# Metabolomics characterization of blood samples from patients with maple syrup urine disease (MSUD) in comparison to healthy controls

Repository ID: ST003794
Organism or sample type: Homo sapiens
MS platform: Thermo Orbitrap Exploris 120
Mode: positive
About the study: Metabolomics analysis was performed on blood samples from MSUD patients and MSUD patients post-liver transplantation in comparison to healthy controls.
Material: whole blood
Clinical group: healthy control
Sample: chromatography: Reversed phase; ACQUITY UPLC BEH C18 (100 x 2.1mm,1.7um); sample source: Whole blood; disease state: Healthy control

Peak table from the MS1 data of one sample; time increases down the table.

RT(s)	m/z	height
27	486.8611	5.8e5
27	418.8754	5.6e5
27	152.9471	5.5e5
27	570.8234	5.1e5
27	586.7988	4.9e5
27	366.8628	4.8e5
27	284.9343	4.7e5
27	154.9802	4.5e5
27	402.8985	3.9e5
27	425.2146	3.9e5
27	318.9373	3.8e5
27	450.8247	3.7e5
27	534.7878	3.7e5
27	706.7979	2.6e5
27	298.8790	2.4e5
27	168.9211	2.3e5
27	170.9577	2.3e5
27	282.9054	2.1e5
27	136.9696	2.0e5
27	740.7468	1.8e5
27	368.8604	1.7e5
27	420.8711	1.4e5
27	386.9248	1.4e5
27	441.1886	1.1e6
27	204.9570	8.0e5
27	272.9444	5.2e5
27	220.9309	5.1e5
27	654.7858	4.9e5
27	638.8109	4.0e5
27	670.7595	3.3e5
27	554.8486	3.2e5
27	602.7740	2.9e5
27	470.8863	2.8e5
27	790.7601	2.3e5
27	686.7337	2.2e5
27	488.8579	2.0e5
27	656.7837	2.0e5
27	622.8367	1.8e5
27	254.8805	1.8e5
27	524.8291	1.3e6
27	556.7789	1.2e6
27	608.7911	1.2e6
27	488.7921	1.2e6
27	624.7659	1.1e6
27	252.8824	1.1e6
27	404.8301	9.6e5
27	592.8169	8.3e5
27	356.9056	7.6e5
27	508.8548	7.5e5
27	424.8931	6.8e5
27	760.7406	6.8e5
27	420.8052	5.0e5
27	678.7758	4.2e5
27	236.9084	4.2e5
27	324.8621	4.0e5
27	722.7727	3.6e5
27	576.8426	3.2e5
27	754.7204	3.0e5
27	381.1673	2.9e5
27	822.7072	2.5e5
27	594.8133	2.4e5
27	806.7343	2.1e5
27	574.7510	2.1e5
27	492.8809	2.0e5
27	276.9963	1.9e5
27	476.8106	1.9e5
27	340.9319	1.6e5
27	692.7529	1.1e6
27	676.7785	8.2e5
27	708.7279	7.5e5
27	298.1874	7.1e5
27	776.7149	7.0e5
27	640.7405	6.4e5
27	732.7181	6.4e5
27	193.0350	6.0e5
27	744.7657	5.5e5
27	572.7539	5.0e5
27	660.8042	4.7e5
27	558.7760	4.2e5
27	844.7020	3.7e5
27	490.7889	3.7e5
27	828.7276	3.6e5
27	860.6767	3.4e5
27	406.8258	3.3e5
27	710.7255	3.3e5
27	784.7326	3.3e5
27	738.7461	3.1e5
27	792.6892	3.1e5
27	728.7916	2.9e5
27	309.1251	2.8e5
27	504.7668	2.8e5
27	642.7379	2.8e5
27	812.7530	2.7e5
27	344.9838	2.7e5
27	498.8052	2.5e5
27	846.6998	2.4e5
27	862.6742	2.0e5
27	261.0224	1.5e5
27	880.7414	1.2e5
28	444.7939	1.5e6
